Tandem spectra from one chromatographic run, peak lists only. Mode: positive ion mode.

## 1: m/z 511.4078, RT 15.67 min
m/z,Intensity
197.058,20
229.134,27
231.147,23
283.122,27
292.084,34
305.096,42
379.330,29
380.179,26
385.180,20
405.121,19
423.254,29
429.241,20
449.200,27
450.173,31
467.199,100
468.313,23
492.347,34
493.294,22

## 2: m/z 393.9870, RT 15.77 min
m/z,Intensity
134.086,91
135.029,7
211.103,9
213.070,7
227.144,7
251.125,9
267.121,19
268.127,100
269.125,25
282.129,9
283.284,8
309.184,9
322.217,30
323.244,34
324.254,6
335.210,8
336.201,8
375.328,8

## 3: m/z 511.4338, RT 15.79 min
m/z,Intensity
217.020,14
228.241,11
257.115,12
283.121,14
317.151,11
327.189,43
361.182,19
405.090,13
423.193,31
424.120,10
443.178,10
449.022,11
465.545,11
467.156,100
468.231,24
471.272,14
492.306,13
495.222,14

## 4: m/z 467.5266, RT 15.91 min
m/z,Intensity
174.874,25
228.193,16
239.116,58
283.124,63
293.272,17
301.147,15
335.164,19
339.210,24
355.065,54
399.163,22
417.340,16
418.960,19
423.168,100
425.203,24
433.022,17
435.240,17
449.071,20
451.266,23

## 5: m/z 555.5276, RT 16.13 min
m/z,Intensity
276.212,21
298.334,8
301.084,9
303.114,9
371.261,8
379.166,9
405.140,16
423.261,32
449.207,29
450.339,13
467.135,30
494.178,16
511.187,100
512.367,27
519.389,32
522.328,12
537.210,28
538.408,16

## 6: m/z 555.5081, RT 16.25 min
m/z,Intensity
237.120,4
379.089,5
423.197,4
449.088,4
461.376,23
462.333,5
511.217,19
512.231,5
519.393,100
520.331,29
520.580,5
521.325,5

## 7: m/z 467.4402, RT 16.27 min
m/z,Intensity
239.059,37
240.017,20
261.134,24
274.871,17
283.162,72
311.116,17
317.145,19
335.183,14
339.086,22
354.899,26
379.123,13
421.022,16
421.181,15
423.190,100
424.237,16
449.180,20
450.385,28
451.274,31

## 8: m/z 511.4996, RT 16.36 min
m/z,Intensity
203.209,10
283.202,42
308.366,12
327.060,12
340.803,13
355.210,15
373.272,11
379.177,9
405.237,17
407.210,9
411.834,9
423.271,9
450.234,10
467.175,100
468.149,15
469.116,8
493.255,10
495.249,10

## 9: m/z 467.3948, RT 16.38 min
m/z,Intensity
177.084,25
196.059,37
198.964,33
239.072,49
317.121,29
335.161,25
337.223,26
339.031,33
377.151,26
379.143,33
405.080,48
423.184,100
424.064,27
425.794,26
448.400,34
449.183,25
450.374,25
451.259,27

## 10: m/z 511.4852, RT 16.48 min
m/z,Intensity
213.147,32
283.193,80
284.066,27
317.131,51
326.991,34
361.119,62
377.271,26
380.178,57
406.207,42
423.142,42
424.255,39
449.233,41
465.193,41
467.199,100
467.384,25
492.273,33
495.304,43
509.460,33

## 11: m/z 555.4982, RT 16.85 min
m/z,Intensity
273.084,11
298.097,24
317.149,21
335.211,16
350.116,13
373.334,10
405.171,27
423.112,37
449.150,17
450.143,14
452.210,11
467.197,16
493.209,19
509.366,12
511.206,100
512.272,16
538.307,22
553.251,11

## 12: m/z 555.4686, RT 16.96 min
m/z,Intensity
164.116,10
220.804,12
273.020,14
369.429,10
371.163,16
423.076,10
449.060,10
467.211,15
490.585,12
493.218,16
499.397,9
511.184,100
512.297,14
536.327,12
538.147,23
539.346,9
540.377,15
553.178,8

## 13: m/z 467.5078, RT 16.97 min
m/z,Intensity
171.012,26
184.991,26
226.241,22
239.075,75
261.165,23
283.099,67
303.084,22
311.155,20
354.944,27
361.183,40
362.991,22
423.171,100
426.117,19
431.300,21
444.805,22
447.375,24
451.325,55
465.365,24

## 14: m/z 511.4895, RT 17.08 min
m/z,Intensity
215.152,20
228.897,17
259.084,22
260.084,22
283.159,52
317.053,51
327.128,25
361.135,53
405.115,35
405.262,20
423.120,61
449.237,31
467.186,100
468.283,53
489.679,23
493.215,28
495.359,33
509.245,33

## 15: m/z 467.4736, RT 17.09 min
m/z,Intensity
224.178,20
239.052,51
242.919,17
273.145,27
283.092,50
312.866,43
335.076,32
339.185,24
361.104,37
392.183,18
407.249,28
410.457,28
421.035,20
422.311,32
423.183,100
424.198,43
448.357,19
451.273,77

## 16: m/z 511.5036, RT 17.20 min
m/z,Intensity
283.119,28
301.053,9
318.178,8
327.119,21
328.178,11
379.128,17
397.272,11
405.186,8
423.245,9
438.258,10
449.110,26
452.236,11
467.229,100
468.272,13
491.334,9
491.559,18
492.366,8
493.261,21

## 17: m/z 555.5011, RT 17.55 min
m/z,Intensity
217.095,11
275.147,11
317.025,11
327.177,16
361.218,13
405.195,25
423.210,18
424.178,18
457.365,12
467.173,11
493.256,23
511.194,100
512.180,11
512.331,10
513.221,15
537.247,21
538.140,24
553.178,11

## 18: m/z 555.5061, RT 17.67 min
m/z,Intensity
270.147,11
315.209,8
361.221,14
379.146,9
405.153,18
423.093,12
449.190,11
467.198,24
468.240,8
493.132,12
509.318,7
511.203,100
512.256,30
519.428,8
519.960,8
537.103,12
537.301,10
538.241,12

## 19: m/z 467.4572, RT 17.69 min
m/z,Intensity
283.155,20
291.149,22
299.147,58
311.067,58
333.199,32
335.243,46
337.067,32
384.089,23
385.277,34
398.310,23
399.140,32
404.709,27
406.178,28
423.166,100
431.866,20
432.726,24
448.976,22
451.064,22

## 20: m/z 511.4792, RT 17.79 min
m/z,Intensity
221.053,17
284.167,19
285.272,17
327.182,26
335.022,15
337.207,33
345.678,18
356.209,16
360.116,16
361.104,18
381.709,36
423.105,21
449.141,21
467.198,100
468.230,33
470.214,29
492.303,22
493.342,25

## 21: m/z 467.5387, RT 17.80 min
m/z,Intensity
243.030,49
265.057,32
299.170,30
300.224,52
328.166,37
335.116,35
337.130,100
339.211,80
355.029,34
358.959,32
371.147,31
385.160,47
405.179,49
419.285,52
423.148,78
445.200,47
446.388,30
447.390,42

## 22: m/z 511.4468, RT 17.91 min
m/z,Intensity
256.176,14
260.009,13
318.867,10
327.198,12
361.116,24
374.112,16
395.166,10
413.420,11
423.170,43
449.143,21
460.503,12
467.152,100
468.159,16
490.339,15
492.086,13
494.392,12
495.107,18
509.369,10

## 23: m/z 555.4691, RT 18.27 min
m/z,Intensity
361.196,23
379.105,18
405.196,31
423.212,41
449.133,46
455.181,27
464.186,19
467.191,26
468.139,32
493.260,33
503.251,24
511.263,100
532.591,22
533.497,22
535.150,20
536.127,37
537.245,18
553.284,46

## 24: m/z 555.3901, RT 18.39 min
m/z,Intensity
214.956,20
231.866,10
273.082,22
405.185,22
423.164,15
449.209,35
454.278,11
455.244,11
493.270,15
511.210,100
512.162,32
514.754,13
527.398,13
532.638,18
537.183,18
537.627,19
552.791,15
553.164,28

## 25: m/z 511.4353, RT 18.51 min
m/z,Intensity
333.272,17
362.161,17
419.823,23
423.119,39
424.178,16
449.283,30
464.809,20
467.193,100
483.123,21
483.664,23
485.374,22
486.213,24
492.168,16
492.798,42
493.768,16
497.584,17
503.958,22
506.935,17

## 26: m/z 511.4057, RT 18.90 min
m/z,Intensity
411.245,27
424.198,24
447.211,38
449.263,45
463.653,24
463.960,29
464.837,38
467.217,100
468.237,26
485.081,26
488.271,63
488.711,22
489.040,26
492.205,35
493.149,55
501.547,28
502.141,25
509.361,24

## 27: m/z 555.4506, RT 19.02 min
m/z,Intensity
331.126,17
371.132,30
450.242,19
467.248,21
479.290,20
491.103,33
492.269,39
492.682,18
495.239,21
511.272,100
512.185,18
516.710,16
525.245,25
528.973,18
530.957,23
537.117,28
545.834,20
553.396,22

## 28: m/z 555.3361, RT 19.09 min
m/z,Intensity
314.288,34
330.708,27
358.304,27
361.991,29
362.897,38
423.175,44
467.209,46
483.115,36
487.788,44
493.225,75
494.143,52
504.709,30
510.929,44
511.170,89
531.269,34
532.986,63
533.740,40
537.149,100

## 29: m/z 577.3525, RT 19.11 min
m/z,Intensity
177.090,100
189.003,79
220.910,45
222.209,58
239.082,86
283.120,80
309.112,35
357.178,83
383.314,57
427.139,71
480.428,52
489.227,49
522.775,82
533.088,73
533.324,40
548.426,37
556.678,51
559.112,59

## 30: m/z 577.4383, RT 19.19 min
m/z,Intensity
177.083,82
188.926,41
215.008,40
283.101,100
326.279,36
339.146,96
354.835,42
357.158,40
371.147,35
383.142,58
427.233,53
443.116,36
489.221,92
527.709,39
533.216,82
540.998,43
555.334,44
559.536,49

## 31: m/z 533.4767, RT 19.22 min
m/z,Intensity
176.945,63
189.010,41
215.061,37
239.067,94
281.147,24
283.256,37
295.086,41
339.132,53
383.083,38
427.200,73
445.219,50
446.226,26
471.332,33
475.709,25
489.155,100
504.587,23
513.696,23
526.728,33

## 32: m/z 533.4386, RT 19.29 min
m/z,Intensity
161.081,55
176.995,89
188.999,66
207.081,49
215.059,44
220.890,41
239.095,100
258.903,40
283.103,45
295.144,61
339.097,63
444.937,62
445.237,77
489.160,59
497.088,42
515.221,41
515.866,45
517.805,72

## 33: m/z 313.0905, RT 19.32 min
m/z,Intensity
109.074,37
111.101,62
123.088,40
133.159,54
135.053,37
137.018,68
145.066,100
151.079,38
155.053,45
176.964,37
236.044,45
239.116,34
251.897,38
257.107,58
267.019,54
283.774,41
295.151,38
297.709,80

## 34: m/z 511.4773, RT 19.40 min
m/z,Intensity
247.928,64
433.210,50
445.055,58
467.101,56
470.554,53
473.015,100
484.663,60
486.995,61
490.303,64
491.978,57
492.676,56
493.420,89
493.840,61
495.230,80
497.347,51
504.117,53
506.060,68
506.586,48

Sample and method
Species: Fungi
Instrument: amaZon X
Study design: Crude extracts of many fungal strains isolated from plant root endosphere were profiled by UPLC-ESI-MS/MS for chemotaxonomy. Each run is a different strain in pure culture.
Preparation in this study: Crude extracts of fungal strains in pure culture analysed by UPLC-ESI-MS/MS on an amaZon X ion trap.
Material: crude extract of pure fungal culture
Setting: root endosphere isolate
Method: UPLC-ESI-MS/MS, amaZon X
Data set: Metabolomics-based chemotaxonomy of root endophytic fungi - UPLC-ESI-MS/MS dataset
